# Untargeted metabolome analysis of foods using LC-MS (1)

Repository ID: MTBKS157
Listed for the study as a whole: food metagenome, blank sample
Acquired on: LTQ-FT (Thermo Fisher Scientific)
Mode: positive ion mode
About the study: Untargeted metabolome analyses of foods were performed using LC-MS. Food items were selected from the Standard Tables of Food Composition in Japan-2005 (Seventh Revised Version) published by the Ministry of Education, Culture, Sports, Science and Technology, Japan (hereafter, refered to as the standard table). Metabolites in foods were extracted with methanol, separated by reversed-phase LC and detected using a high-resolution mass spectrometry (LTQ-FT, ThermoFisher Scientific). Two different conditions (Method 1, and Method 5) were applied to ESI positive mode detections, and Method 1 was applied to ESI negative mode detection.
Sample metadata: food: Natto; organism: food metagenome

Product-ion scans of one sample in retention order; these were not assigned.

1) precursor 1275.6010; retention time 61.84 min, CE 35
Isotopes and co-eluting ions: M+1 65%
| Peak m/z | intensity [%] |
| :--- | :--- |
| 741.6779 | 21 |
| 800.3243 | 18 |
| 1004.9312 | 14 |
| 1073.4358 | 17 |
| 1121.1606 | 14 |
| 1128.4652 | 20 |
| 1148.0544 | 13 |
| 1176.8110 | 32 |
| 1199.4521 | 100 |
| 1230.7971 | 16 |
| 1238.6179 | 27 |
| 1253.0557 | 20 |
| 1256.7607 | 23 |
| 1257.5355 | 68 |

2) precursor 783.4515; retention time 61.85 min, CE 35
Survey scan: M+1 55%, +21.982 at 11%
| Peak m/z | intensity [%] |
| :--- | :--- |
| 237.1165 | 18 |
| 481.3034 | 20 |
| 494.5593 | 17 |
| 501.4789 | 30 |
| 556.3564 | 18 |
| 559.0383 | 16 |
| 597.3872 | 27 |
| 668.4654 | 21 |
| 670.5751 | 31 |
| 708.2010 | 18 |
| 749.3626 | 100 |
| 758.9263 | 28 |
| 764.5090 | 35 |
| 765.1921 | 91 |

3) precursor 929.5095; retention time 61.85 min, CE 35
| Peak m/z | intensity [%] |
| :--- | :--- |
| 438.8680 | 8 |
| 499.3533 | 12 |
| 586.3795 | 8 |
| 651.4374 | 8 |
| 685.3741 | 42 |
| 790.2548 | 7 |
| 797.7903 | 22 |
| 798.4581 | 100 |
| 857.3664 | 7 |
| 861.4528 | 7 |
| 863.6152 | 9 |
| 909.4437 | 16 |
| 911.4521 | 19 |
| 913.5433 | 7 |

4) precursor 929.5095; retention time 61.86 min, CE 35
| Peak m/z | intensity [%] |
| :--- | :--- |
| 489.2808 | 28 |
| 521.2009 | 9 |
| 523.3970 | 12 |
| 555.2648 | 19 |
| 623.3430 | 11 |
| 636.5771 | 12 |
| 640.2283 | 17 |
| 668.2896 | 100 |
| 685.4401 | 12 |
| 686.4987 | 10 |
| 765.3023 | 9 |
| 798.5646 | 25 |
| 799.4642 | 98 |
| 912.3063 | 27 |

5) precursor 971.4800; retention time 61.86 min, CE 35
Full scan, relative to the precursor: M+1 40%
| Peak m/z | intensity [%] |
| :--- | :--- |
| 611.3397 | 79 |
| 718.0574 | 70 |
| 749.0285 | 57 |
| 759.2668 | 61 |
| 789.1933 | 58 |
| 803.7888 | 61 |
| 809.4598 | 58 |
| 840.5627 | 78 |
| 890.1500 | 100 |
| 891.9639 | 76 |
| 904.1688 | 71 |
| 926.3366 | 74 |
| 952.0751 | 72 |
| 953.6360 | 80 |

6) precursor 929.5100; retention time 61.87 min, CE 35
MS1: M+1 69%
| Peak m/z | intensity [%] |
| :--- | :--- |
| 344.3369 | 15 |
| 499.3926 | 19 |
| 681.4175 | 18 |
| 685.3331 | 96 |
| 701.9540 | 23 |
| 798.2986 | 100 |
| 799.5311 | 16 |
| 801.5241 | 17 |
| 818.0131 | 23 |
| 838.7018 | 19 |
| 863.8318 | 20 |
| 883.2589 | 23 |
| 892.5848 | 23 |
| 911.2742 | 55 |

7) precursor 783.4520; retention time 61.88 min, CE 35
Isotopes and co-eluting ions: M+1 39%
| Peak m/z | intensity [%] |
| :--- | :--- |
| 294.2851 | 25 |
| 406.1866 | 32 |
| 441.4592 | 22 |
| 454.0658 | 24 |
| 507.0631 | 25 |
| 609.2349 | 32 |
| 635.3521 | 32 |
| 638.2800 | 73 |
| 641.7775 | 68 |
| 669.2038 | 59 |
| 702.1076 | 89 |
| 729.9895 | 100 |
| 745.8743 | 38 |
| 765.5644 | 37 |

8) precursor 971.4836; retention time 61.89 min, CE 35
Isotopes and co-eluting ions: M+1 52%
| Peak m/z | intensity [%] |
| :--- | :--- |
| 578.3480 | 16 |
| 664.4516 | 18 |
| 704.7885 | 18 |
| 719.4238 | 19 |
| 728.4861 | 35 |
| 821.5811 | 21 |
| 824.5163 | 18 |
| 863.1445 | 17 |
| 874.9073 | 42 |
| 907.0536 | 17 |
| 919.1265 | 17 |
| 927.6959 | 17 |
| 948.0497 | 17 |
| 953.3958 | 100 |

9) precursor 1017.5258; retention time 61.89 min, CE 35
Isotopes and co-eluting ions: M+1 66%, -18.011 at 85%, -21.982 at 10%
| Peak m/z | intensity [%] |
| :--- | :--- |
| 620.3501 | 14 |
| 711.4764 | 45 |
| 739.3182 | 11 |
| 799.6681 | 63 |
| 843.3113 | 19 |
| 862.2124 | 13 |
| 870.6117 | 20 |
| 921.0515 | 100 |
| 927.4026 | 53 |
| 931.6382 | 19 |
| 934.4043 | 17 |
| 980.6370 | 11 |
| 981.5813 | 56 |
| 996.8740 | 17 |

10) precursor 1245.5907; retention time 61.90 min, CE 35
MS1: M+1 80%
| Peak m/z | intensity [%] |
| :--- | :--- |
| 552.3992 | 31 |
| 629.5977 | 46 |
| 639.9989 | 36 |
| 669.7253 | 27 |
| 806.4696 | 26 |
| 852.3633 | 100 |
| 871.6357 | 72 |
| 881.4441 | 42 |
| 984.6520 | 32 |
| 1042.2576 | 41 |
| 1113.2312 | 76 |
| 1126.4502 | 49 |
| 1192.1620 | 38 |
| 1220.0695 | 43 |

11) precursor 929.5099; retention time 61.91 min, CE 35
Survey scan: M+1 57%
| Peak m/z | intensity [%] |
| :--- | :--- |
| 525.2084 | 6 |
| 526.5256 | 7 |
| 685.4072 | 24 |
| 713.1026 | 9 |
| 717.7933 | 7 |
| 755.5190 | 18 |
| 783.5077 | 12 |
| 787.1674 | 9 |
| 795.7966 | 6 |
| 798.4266 | 100 |
| 812.1016 | 5 |
| 814.2560 | 6 |
| 893.1989 | 8 |
| 911.8538 | 12 |

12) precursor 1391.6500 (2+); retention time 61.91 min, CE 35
| Peak m/z | intensity [%] |
| :--- | :--- |
| 1884.6633 | 6 |
| 1911.9237 | 25 |
| 1922.3112 | 5 |
| 1935.2321 | 9 |
| 1935.9113 | 22 |
| 1945.1952 | 21 |
| 1950.4573 | 9 |
| 1954.2190 | 20 |
| 1955.3685 | 11 |
| 1965.8168 | 100 |
| 1978.4846 | 30 |
| 1980.3011 | 7 |
| 1990.6570 | 11 |
| 1993.8346 | 18 |

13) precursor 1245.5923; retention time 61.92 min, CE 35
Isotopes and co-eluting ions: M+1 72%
| Peak m/z | intensity [%] |
| :--- | :--- |
| 688.6340 | 21 |
| 868.5342 | 70 |
| 897.2460 | 22 |
| 921.2175 | 19 |
| 948.9435 | 34 |
| 963.3583 | 30 |
| 982.2084 | 54 |
| 1001.3214 | 38 |
| 1047.5599 | 21 |
| 1095.8077 | 34 |
| 1113.9642 | 55 |
| 1151.6509 | 27 |
| 1172.1425 | 38 |
| 1174.7502 | 100 |

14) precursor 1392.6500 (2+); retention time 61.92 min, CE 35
| Peak m/z | intensity [%] |
| :--- | :--- |
| 1818.8981 | 48 |
| 1832.0623 | 42 |
| 1895.2701 | 20 |
| 1898.4757 | 21 |
| 1915.6495 | 32 |
| 1919.3075 | 40 |
| 1927.9745 | 27 |
| 1932.0695 | 17 |
| 1961.9281 | 35 |
| 1973.1505 | 64 |
| 1983.4056 | 65 |
| 1984.7712 | 100 |
| 1987.3523 | 58 |
| 1999.6278 | 26 |

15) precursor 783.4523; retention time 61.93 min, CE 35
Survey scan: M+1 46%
| Peak m/z | intensity [%] |
| :--- | :--- |
| 422.6968 | 43 |
| 524.2264 | 67 |
| 572.5372 | 34 |
| 621.3520 | 100 |
| 698.0088 | 63 |
| 703.2861 | 39 |
| 725.2498 | 42 |
| 728.5513 | 56 |
| 731.6868 | 72 |
| 748.5687 | 62 |
| 765.9395 | 59 |
| 766.6021 | 38 |
| 767.5944 | 36 |
| 772.5687 | 33 |

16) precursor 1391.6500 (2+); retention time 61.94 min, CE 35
| Peak m/z | intensity [%] |
| :--- | :--- |
| 1834.7687 | 14 |
| 1851.7014 | 14 |
| 1938.2302 | 17 |
| 1940.3713 | 11 |
| 1966.2499 | 36 |
| 1976.3821 | 13 |
| 1979.0768 | 28 |
| 1983.1259 | 24 |
| 1985.6189 | 21 |
| 1986.8795 | 16 |
| 1989.9637 | 13 |
| 1991.1429 | 100 |
| 1992.2952 | 23 |
| 1993.4886 | 38 |

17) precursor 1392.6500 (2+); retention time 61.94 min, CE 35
| Peak m/z | intensity [%] |
| :--- | :--- |
| 1821.7169 | 16 |
| 1877.0081 | 16 |
| 1897.2797 | 10 |
| 1903.3275 | 90 |
| 1920.0250 | 12 |
| 1949.6337 | 100 |
| 1950.6525 | 11 |
| 1958.4027 | 49 |
| 1965.4445 | 12 |
| 1971.3768 | 16 |
| 1974.4176 | 51 |
| 1986.3746 | 32 |
| 1987.6876 | 20 |
| 1992.6194 | 63 |

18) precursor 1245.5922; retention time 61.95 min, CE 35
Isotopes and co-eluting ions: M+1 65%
| Peak m/z | intensity [%] |
| :--- | :--- |
| 435.3445 | 10 |
| 673.8156 | 10 |
| 695.6358 | 20 |
| 831.5022 | 12 |
| 868.8414 | 16 |
| 926.2533 | 25 |
| 963.4604 | 22 |
| 1028.2017 | 24 |
| 1095.4568 | 12 |
| 1113.2644 | 12 |
| 1126.6421 | 11 |
| 1215.4099 | 100 |
| 1216.5914 | 46 |
| 1226.9026 | 12 |

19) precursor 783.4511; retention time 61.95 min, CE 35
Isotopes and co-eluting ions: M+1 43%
| Peak m/z | intensity [%] |
| :--- | :--- |
| 467.2213 | 30 |
| 610.6633 | 28 |
| 620.5258 | 26 |
| 637.6253 | 51 |
| 655.9091 | 27 |
| 669.0731 | 34 |
| 670.9324 | 28 |
| 692.5741 | 65 |
| 710.3618 | 33 |
| 717.6609 | 100 |
| 719.1453 | 41 |
| 750.5300 | 59 |
| 753.3064 | 43 |
| 757.0220 | 63 |

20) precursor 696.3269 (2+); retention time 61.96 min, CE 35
| Peak m/z | intensity [%] |
| :--- | :--- |
| 510.0581 | 43 |
| 521.5977 | 37 |
| 579.8156 | 60 |
| 615.6462 | 40 |
| 660.5555 | 38 |
| 664.4690 | 40 |
| 677.9318 | 41 |
| 678.5558 | 66 |
| 682.7585 | 100 |
| 703.4924 | 39 |
| 827.4241 | 53 |
| 922.1565 | 45 |
| 1134.1858 | 42 |
| 1383.5068 | 41 |

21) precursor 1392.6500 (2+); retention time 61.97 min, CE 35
| Peak m/z | intensity [%] |
| :--- | :--- |
| 1882.2074 | 29 |
| 1941.7477 | 16 |
| 1954.3739 | 14 |
| 1960.7015 | 22 |
| 1966.2911 | 11 |
| 1967.5006 | 18 |
| 1968.3046 | 11 |
| 1979.5564 | 16 |
| 1982.3185 | 15 |
| 1983.5782 | 18 |
| 1987.0134 | 100 |
| 1988.1949 | 51 |
| 1994.0554 | 12 |
| 1998.6842 | 60 |

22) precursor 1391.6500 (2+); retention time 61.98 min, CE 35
| Peak m/z | intensity [%] |
| :--- | :--- |
| 1794.5295 | 6 |
| 1880.1897 | 3 |
| 1914.9210 | 7 |
| 1920.2128 | 21 |
| 1930.9432 | 53 |
| 1936.1458 | 15 |
| 1942.7903 | 18 |
| 1950.5428 | 6 |
| 1975.0663 | 7 |
| 1979.4362 | 22 |
| 1990.0048 | 100 |
| 1992.9293 | 8 |
| 1995.3546 | 3 |
| 1997.6061 | 19 |

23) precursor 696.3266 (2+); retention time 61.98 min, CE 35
| Peak m/z | intensity [%] |
| :--- | :--- |
| 416.2423 | 46 |
| 564.3289 | 52 |
| 613.2847 | 100 |
| 628.8875 | 80 |
| 630.8928 | 47 |
| 638.2938 | 57 |
| 678.1330 | 52 |
| 752.0469 | 69 |
| 760.9243 | 69 |
| 762.1263 | 61 |
| 814.2310 | 78 |
| 824.6259 | 59 |
| 908.0745 | 45 |
| 999.0881 | 88 |

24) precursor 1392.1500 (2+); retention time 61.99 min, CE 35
| Peak m/z | intensity [%] |
| :--- | :--- |
| 1885.8226 | 11 |
| 1888.9261 | 13 |
| 1904.4230 | 13 |
| 1918.0212 | 7 |
| 1927.0162 | 7 |
| 1936.7723 | 15 |
| 1940.6332 | 100 |
| 1943.7687 | 14 |
| 1969.4783 | 47 |
| 1975.8175 | 18 |
| 1978.5748 | 6 |
| 1984.4247 | 21 |
| 1990.5872 | 8 |
| 1998.5621 | 18 |

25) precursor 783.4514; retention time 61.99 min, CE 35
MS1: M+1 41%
| Peak m/z | intensity [%] |
| :--- | :--- |
| 329.0320 | 51 |
| 499.1290 | 40 |
| 526.1478 | 83 |
| 536.6160 | 39 |
| 652.7269 | 35 |
| 654.2254 | 34 |
| 674.6599 | 35 |
| 694.1286 | 55 |
| 709.1818 | 50 |
| 721.5741 | 40 |
| 725.3875 | 47 |
| 731.4035 | 100 |
| 765.6311 | 65 |
| 773.1714 | 94 |

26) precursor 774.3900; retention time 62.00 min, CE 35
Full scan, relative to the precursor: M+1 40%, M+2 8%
| Peak m/z | intensity [%] |
| :--- | :--- |
| 263.1893 | 2 |
| 337.1344 | 10 |
| 347.2096 | 5 |
| 365.1342 | 30 |
| 410.2070 | 16 |
| 494.1530 | 5 |
| 512.1985 | 100 |
| 756.2399 | 2 |

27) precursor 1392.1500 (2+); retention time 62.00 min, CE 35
| Peak m/z | intensity [%] |
| :--- | :--- |
| 1822.4158 | 14 |
| 1914.8981 | 6 |
| 1919.2711 | 7 |
| 1929.5184 | 9 |
| 1933.1088 | 6 |
| 1957.3488 | 6 |
| 1960.3196 | 53 |
| 1964.9813 | 13 |
| 1965.9454 | 4 |
| 1969.6105 | 27 |
| 1973.5780 | 7 |
| 1993.2449 | 4 |
| 1996.5555 | 100 |
| 1997.4935 | 4 |

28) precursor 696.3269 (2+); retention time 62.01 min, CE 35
| Peak m/z | intensity [%] |
| :--- | :--- |
| 506.2714 | 53 |
| 583.3563 | 60 |
| 611.0803 | 68 |
| 669.4933 | 46 |
| 675.1879 | 85 |
| 677.2541 | 66 |
| 678.5956 | 61 |
| 684.2554 | 47 |
| 686.0435 | 100 |
| 834.7593 | 51 |
| 889.2979 | 69 |
| 895.0743 | 45 |
| 911.9619 | 52 |
| 1084.6169 | 47 |

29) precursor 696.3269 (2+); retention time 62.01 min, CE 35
| Peak m/z | intensity [%] |
| :--- | :--- |
| 468.0833 | 29 |
| 565.4145 | 36 |
| 566.4326 | 33 |
| 580.0947 | 23 |
| 622.4450 | 30 |
| 651.2773 | 26 |
| 652.7486 | 48 |
| 653.9446 | 28 |
| 678.4256 | 100 |
| 679.4141 | 26 |
| 780.2781 | 42 |
| 813.9008 | 32 |
| 827.3265 | 34 |
| 879.0461 | 30 |

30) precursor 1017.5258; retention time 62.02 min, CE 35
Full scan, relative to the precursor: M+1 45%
| Peak m/z | intensity [%] |
| :--- | :--- |
| 691.4016 | 41 |
| 714.4867 | 34 |
| 733.3423 | 27 |
| 761.3297 | 100 |
| 794.5020 | 65 |
| 895.6284 | 40 |
| 902.3920 | 33 |
| 924.4208 | 27 |
| 939.4910 | 35 |
| 947.4811 | 37 |
| 982.7996 | 28 |
| 985.3792 | 40 |
| 989.2991 | 97 |
| 1002.9016 | 40 |

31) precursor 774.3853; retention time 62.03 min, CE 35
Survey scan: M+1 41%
| Peak m/z | intensity [%] |
| :--- | :--- |
| 263.1374 | 2 |
| 337.2277 | 9 |
| 347.2014 | 3 |
| 365.1903 | 26 |
| 410.2302 | 18 |
| 494.2766 | 5 |
| 512.2517 | 100 |
| 756.0522 | 2 |

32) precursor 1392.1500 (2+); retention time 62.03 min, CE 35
| Peak m/z | intensity [%] |
| :--- | :--- |
| 1787.7726 | 15 |
| 1852.9500 | 42 |
| 1917.0763 | 45 |
| 1923.7631 | 9 |
| 1927.8571 | 12 |
| 1957.1106 | 42 |
| 1960.7133 | 6 |
| 1961.6332 | 8 |
| 1968.2028 | 7 |
| 1973.2346 | 11 |
| 1985.2952 | 14 |
| 1989.5251 | 100 |
| 1995.0157 | 10 |
| 1996.6794 | 28 |

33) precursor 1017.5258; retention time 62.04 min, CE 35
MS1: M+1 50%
| Peak m/z | intensity [%] |
| :--- | :--- |
| 666.2120 | 22 |
| 742.0722 | 42 |
| 749.6396 | 35 |
| 755.5494 | 18 |
| 758.5032 | 53 |
| 773.4384 | 37 |
| 782.5962 | 64 |
| 813.1547 | 67 |
| 836.4594 | 24 |
| 866.2500 | 85 |
| 885.3679 | 34 |
| 895.0129 | 100 |
| 951.4691 | 57 |
| 986.5358 | 39 |

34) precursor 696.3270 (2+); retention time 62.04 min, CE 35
| Peak m/z | intensity [%] |
| :--- | :--- |
| 397.5453 | 30 |
| 492.2092 | 28 |
| 644.5395 | 55 |
| 668.6211 | 23 |
| 678.2147 | 100 |
| 718.1453 | 23 |
| 730.4547 | 26 |
| 772.4744 | 28 |
| 832.9706 | 53 |
| 848.5376 | 41 |
| 872.5437 | 86 |
| 912.7230 | 23 |
| 963.0103 | 23 |
| 971.0503 | 39 |

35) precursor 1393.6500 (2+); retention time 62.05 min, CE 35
| Peak m/z | intensity [%] |
| :--- | :--- |
| 1844.4698 | 12 |
| 1946.5167 | 11 |
| 1948.0812 | 7 |
| 1950.9397 | 13 |
| 1965.6399 | 7 |
| 1967.9020 | 8 |
| 1979.8163 | 58 |
| 1981.7377 | 17 |
| 1984.7810 | 100 |
| 1986.7791 | 26 |
| 1990.2839 | 13 |
| 1991.6066 | 10 |
| 1993.2000 | 10 |
| 1994.1912 | 12 |

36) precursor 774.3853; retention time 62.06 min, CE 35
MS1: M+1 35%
| Peak m/z | intensity [%] |
| :--- | :--- |
| 337.2173 | 8 |
| 347.1198 | 3 |
| 365.1350 | 33 |
| 410.2443 | 15 |
| 494.2270 | 5 |
| 512.2752 | 100 |
| 756.3265 | 3 |

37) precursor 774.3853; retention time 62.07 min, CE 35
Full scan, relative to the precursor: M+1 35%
| Peak m/z | intensity [%] |
| :--- | :--- |
| 263.0050 | 5 |
| 337.1056 | 8 |
| 338.1436 | 6 |
| 347.0567 | 3 |
| 348.2943 | 4 |
| 365.1013 | 32 |
| 366.1625 | 28 |
| 410.2740 | 17 |
| 411.2985 | 12 |
| 494.1364 | 5 |
| 495.2294 | 3 |
| 512.1728 | 86 |
| 513.1920 | 100 |
| 757.3129 | 3 |

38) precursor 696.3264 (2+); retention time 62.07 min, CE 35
| Peak m/z | intensity [%] |
| :--- | :--- |
| 494.1614 | 21 |
| 564.5528 | 23 |
| 565.4500 | 20 |
| 634.7601 | 16 |
| 637.4610 | 29 |
| 651.5502 | 41 |
| 667.0678 | 16 |
| 673.4153 | 25 |
| 678.4516 | 100 |
| 684.0876 | 27 |
| 687.6603 | 17 |
| 739.1953 | 29 |
| 776.4809 | 16 |
| 944.1834 | 15 |

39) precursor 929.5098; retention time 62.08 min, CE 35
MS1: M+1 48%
| Peak m/z | intensity [%] |
| :--- | :--- |
| 356.0555 | 32 |
| 476.8882 | 45 |
| 556.2235 | 30 |
| 606.5867 | 44 |
| 637.5800 | 48 |
| 640.5141 | 26 |
| 668.4056 | 69 |
| 669.4128 | 63 |
| 772.5054 | 43 |
| 796.3586 | 26 |
| 799.5281 | 100 |
| 800.4416 | 69 |
| 813.4944 | 30 |
| 865.5938 | 26 |

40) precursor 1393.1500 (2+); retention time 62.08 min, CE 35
| Peak m/z | intensity [%] |
| :--- | :--- |
| 1850.8473 | 33 |
| 1854.9963 | 94 |
| 1883.1306 | 14 |
| 1942.4459 | 11 |
| 1952.0593 | 34 |
| 1955.2418 | 22 |
| 1960.8625 | 22 |
| 1961.6155 | 27 |
| 1965.2220 | 14 |
| 1971.0001 | 28 |
| 1972.5553 | 30 |
| 1981.3661 | 14 |
| 1983.8356 | 25 |
| 1996.5222 | 100 |

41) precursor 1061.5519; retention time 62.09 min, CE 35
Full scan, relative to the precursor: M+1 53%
| Peak m/z | intensity [%] |
| :--- | :--- |
| 838.9803 | 32 |
| 880.5886 | 27 |
| 881.8035 | 25 |
| 898.7139 | 49 |
| 902.1472 | 29 |
| 946.0465 | 55 |
| 947.3055 | 26 |
| 948.1597 | 28 |
| 984.9915 | 100 |
| 986.6084 | 36 |
| 996.0907 | 61 |
| 1037.6624 | 90 |
| 1043.7286 | 44 |
| 1044.7260 | 28 |

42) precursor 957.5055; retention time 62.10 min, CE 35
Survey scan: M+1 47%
| Peak m/z | intensity [%] |
| :--- | :--- |
| 510.1675 | 50 |
| 580.5571 | 33 |
| 707.6555 | 54 |
| 712.6331 | 82 |
| 727.2614 | 30 |
| 752.1710 | 29 |
| 831.9295 | 33 |
| 867.5873 | 24 |
| 869.3845 | 33 |
| 914.7252 | 90 |
| 918.0124 | 100 |
| 919.7250 | 42 |
| 922.4592 | 27 |
| 933.1472 | 54 |

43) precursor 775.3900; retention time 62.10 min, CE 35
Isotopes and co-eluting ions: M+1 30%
| Peak m/z | intensity [%] |
| :--- | :--- |
| 337.1335 | 7 |
| 338.1254 | 7 |
| 347.1550 | 3 |
| 365.2135 | 30 |
| 366.1223 | 20 |
| 410.2336 | 19 |
| 411.3073 | 7 |
| 494.2084 | 5 |
| 495.1642 | 5 |
| 512.2185 | 79 |
| 513.2981 | 100 |
| 745.6314 | 3 |
| 752.3085 | 2 |
| 757.4384 | 6 |

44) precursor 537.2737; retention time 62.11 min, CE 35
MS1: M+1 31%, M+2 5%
| Peak m/z | intensity [%] |
| :--- | :--- |
| 156.0988 | 13 |
| 257.1069 | 5 |
| 271.1226 | 2 |
| 285.1332 | 5 |
| 303.1406 | 67 |
| 313.1427 | 30 |
| 331.1909 | 100 |
| 354.1334 | 5 |
| 370.3722 | 2 |
| 388.2426 | 71 |
| 406.3266 | 4 |
| 491.2071 | 2 |
| 518.6968 | 3 |
| 519.4323 | 7 |

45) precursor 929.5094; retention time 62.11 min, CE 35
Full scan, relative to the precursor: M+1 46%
| Peak m/z | intensity [%] |
| :--- | :--- |
| 582.4850 | 100 |
| 624.1639 | 70 |
| 636.6185 | 41 |
| 686.6339 | 84 |
| 699.3964 | 26 |
| 700.4684 | 55 |
| 765.2830 | 48 |
| 781.1819 | 66 |
| 799.4338 | 67 |
| 800.6388 | 83 |
| 809.5903 | 28 |
| 816.8763 | 54 |
| 852.3875 | 65 |
| 868.9563 | 29 |

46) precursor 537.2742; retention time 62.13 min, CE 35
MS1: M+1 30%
| Peak m/z | intensity [%] |
| :--- | :--- |
| 156.1075 | 13 |
| 257.1605 | 5 |
| 271.1750 | 3 |
| 285.1921 | 6 |
| 303.1840 | 66 |
| 313.2733 | 36 |
| 331.0995 | 100 |
| 354.2062 | 11 |
| 370.2910 | 5 |
| 388.2282 | 78 |
| 406.3416 | 4 |
| 518.4068 | 4 |
| 519.2128 | 10 |
| 528.8359 | 2 |

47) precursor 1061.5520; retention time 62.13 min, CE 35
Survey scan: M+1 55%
| Peak m/z | intensity [%] |
| :--- | :--- |
| 753.1074 | 27 |
| 765.5287 | 30 |
| 781.5090 | 29 |
| 792.4866 | 28 |
| 798.4668 | 30 |
| 832.0756 | 48 |
| 888.9840 | 42 |
| 928.9457 | 27 |
| 929.9393 | 100 |
| 939.0828 | 40 |
| 970.3356 | 30 |
| 990.0062 | 46 |
| 1043.2991 | 37 |
| 1045.6545 | 75 |

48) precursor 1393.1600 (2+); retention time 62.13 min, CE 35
| Peak m/z | intensity [%] |
| :--- | :--- |
| 1815.1569 | 19 |
| 1867.8278 | 15 |
| 1885.7517 | 17 |
| 1920.4596 | 9 |
| 1945.8546 | 17 |
| 1957.0990 | 11 |
| 1963.1461 | 31 |
| 1964.3259 | 17 |
| 1970.6949 | 12 |
| 1978.7421 | 31 |
| 1986.9288 | 33 |
| 1987.9481 | 53 |
| 1993.5881 | 88 |
| 1997.6404 | 100 |

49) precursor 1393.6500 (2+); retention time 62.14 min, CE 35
| Peak m/z | intensity [%] |
| :--- | :--- |
| 1742.9910 | 4 |
| 1852.9657 | 6 |
| 1915.0768 | 5 |
| 1939.8966 | 9 |
| 1942.2299 | 7 |
| 1943.6544 | 100 |
| 1950.4840 | 7 |
| 1961.5883 | 4 |
| 1967.2589 | 23 |
| 1982.5964 | 44 |
| 1985.1442 | 4 |
| 1990.8407 | 7 |
| 1993.2206 | 4 |
| 1995.3951 | 24 |

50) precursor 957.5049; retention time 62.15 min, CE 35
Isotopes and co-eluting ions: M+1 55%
| Peak m/z | intensity [%] |
| :--- | :--- |
| 630.5601 | 40 |
| 633.1784 | 18 |
| 677.7779 | 21 |
| 679.4650 | 32 |
| 758.8782 | 32 |
| 779.3640 | 16 |
| 804.6559 | 100 |
| 828.6934 | 32 |
| 834.0615 | 37 |
| 884.7025 | 15 |
| 907.4145 | 20 |
| 929.3522 | 16 |
| 936.1492 | 55 |
| 942.1443 | 47 |

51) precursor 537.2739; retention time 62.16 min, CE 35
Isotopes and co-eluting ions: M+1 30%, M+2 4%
| Peak m/z | intensity [%] |
| :--- | :--- |
| 156.1596 | 13 |
| 257.1717 | 6 |
| 271.2584 | 3 |
| 274.9130 | 3 |
| 285.0659 | 7 |
| 303.2278 | 67 |
| 313.0826 | 34 |
| 331.1113 | 100 |
| 354.2023 | 5 |
| 388.2607 | 83 |
| 406.2319 | 4 |
| 491.1624 | 2 |
| 493.8893 | 2 |
| 519.2712 | 12 |

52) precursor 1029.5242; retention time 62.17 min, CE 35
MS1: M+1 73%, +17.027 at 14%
| Peak m/z | intensity [%] |
| :--- | :--- |
| 296.9226 | 55 |
| 430.2221 | 37 |
| 619.3553 | 43 |
| 694.4378 | 43 |
| 765.2299 | 53 |
| 767.2357 | 100 |
| 833.1265 | 42 |
| 898.4248 | 25 |
| 962.9989 | 65 |
| 972.5110 | 28 |
| 977.6562 | 35 |
| 984.7642 | 68 |
| 1004.7949 | 26 |
| 1011.8719 | 47 |

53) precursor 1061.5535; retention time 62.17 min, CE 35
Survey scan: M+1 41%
| Peak m/z | intensity [%] |
| :--- | :--- |
| 620.6299 | 22 |
| 685.7286 | 37 |
| 754.8838 | 24 |
| 831.4896 | 25 |
| 838.8574 | 31 |
| 890.0621 | 25 |
| 890.7805 | 25 |
| 930.2581 | 77 |
| 946.5251 | 20 |
| 977.7969 | 23 |
| 986.9020 | 72 |
| 995.3804 | 21 |
| 1043.6498 | 20 |
| 1046.4789 | 100 |

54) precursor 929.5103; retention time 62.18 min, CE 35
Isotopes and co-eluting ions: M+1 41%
| Peak m/z | intensity [%] |
| :--- | :--- |
| 610.7116 | 23 |
| 640.3376 | 24 |
| 668.2975 | 100 |
| 686.3533 | 62 |
| 699.4585 | 59 |
| 765.6724 | 20 |
| 783.3615 | 22 |
| 798.6958 | 68 |
| 799.4665 | 91 |
| 839.6832 | 20 |
| 850.8513 | 45 |
| 897.2150 | 78 |
| 909.3009 | 24 |
| 912.6105 | 51 |

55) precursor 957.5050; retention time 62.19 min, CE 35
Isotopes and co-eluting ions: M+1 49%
| Peak m/z | intensity [%] |
| :--- | :--- |
| 756.3781 | 24 |
| 779.4266 | 39 |
| 816.8243 | 28 |
| 826.5109 | 52 |
| 866.8039 | 27 |
| 869.3864 | 49 |
| 878.6473 | 29 |
| 893.0007 | 26 |
| 908.1172 | 63 |
| 936.0461 | 31 |
| 940.5242 | 100 |
| 945.3704 | 27 |
| 946.4285 | 33 |
| 947.7597 | 22 |

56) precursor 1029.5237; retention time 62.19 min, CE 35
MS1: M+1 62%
| Peak m/z | intensity [%] |
| :--- | :--- |
| 489.3300 | 25 |
| 555.4318 | 28 |
| 574.3976 | 56 |
| 665.8665 | 25 |
| 767.3961 | 100 |
| 815.1919 | 26 |
| 865.5566 | 32 |
| 886.0430 | 28 |
| 898.8119 | 25 |
| 941.4220 | 33 |
| 957.7174 | 61 |
| 972.5371 | 87 |
| 992.3831 | 57 |
| 1000.3727 | 87 |

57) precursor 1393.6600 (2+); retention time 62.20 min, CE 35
| Peak m/z | intensity [%] |
| :--- | :--- |
| 1884.0504 | 53 |
| 1901.7292 | 7 |
| 1935.5682 | 16 |
| 1941.3319 | 5 |
| 1945.9402 | 100 |
| 1969.5087 | 27 |
| 1971.6086 | 38 |
| 1979.3300 | 8 |
| 1983.7728 | 41 |
| 1986.2377 | 23 |
| 1991.7117 | 11 |
| 1995.5647 | 8 |
| 1996.6057 | 5 |
| 1999.5844 | 12 |

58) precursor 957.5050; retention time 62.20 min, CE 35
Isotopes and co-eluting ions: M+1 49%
| Peak m/z | intensity [%] |
| :--- | :--- |
| 553.5135 | 21 |
| 818.2202 | 24 |
| 828.5450 | 18 |
| 858.1589 | 19 |
| 877.9964 | 22 |
| 885.1113 | 38 |
| 894.2415 | 41 |
| 899.7798 | 35 |
| 900.8244 | 100 |
| 926.9345 | 55 |
| 937.7969 | 68 |
| 938.4926 | 64 |
| 942.9839 | 50 |
| 947.7532 | 19 |

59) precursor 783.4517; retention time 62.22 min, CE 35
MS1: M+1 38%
| Peak m/z | intensity [%] |
| :--- | :--- |
| 309.2630 | 35 |
| 513.1249 | 36 |
| 534.0234 | 64 |
| 554.2666 | 59 |
| 585.5562 | 54 |
| 624.4679 | 47 |
| 631.5526 | 36 |
| 663.0898 | 59 |
| 669.9987 | 100 |
| 695.2900 | 49 |
| 739.4532 | 86 |
| 764.2447 | 53 |
| 765.3071 | 57 |
| 766.0631 | 33 |

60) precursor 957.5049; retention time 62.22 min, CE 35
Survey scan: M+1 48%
| Peak m/z | intensity [%] |
| :--- | :--- |
| 310.8604 | 38 |
| 453.1215 | 21 |
| 585.1845 | 26 |
| 692.3588 | 47 |
| 729.4993 | 23 |
| 739.2698 | 31 |
| 748.6227 | 62 |
| 777.5122 | 24 |
| 836.6096 | 31 |
| 843.2525 | 27 |
| 855.2020 | 27 |
| 868.3352 | 100 |
| 884.8796 | 82 |
| 934.3951 | 37 |
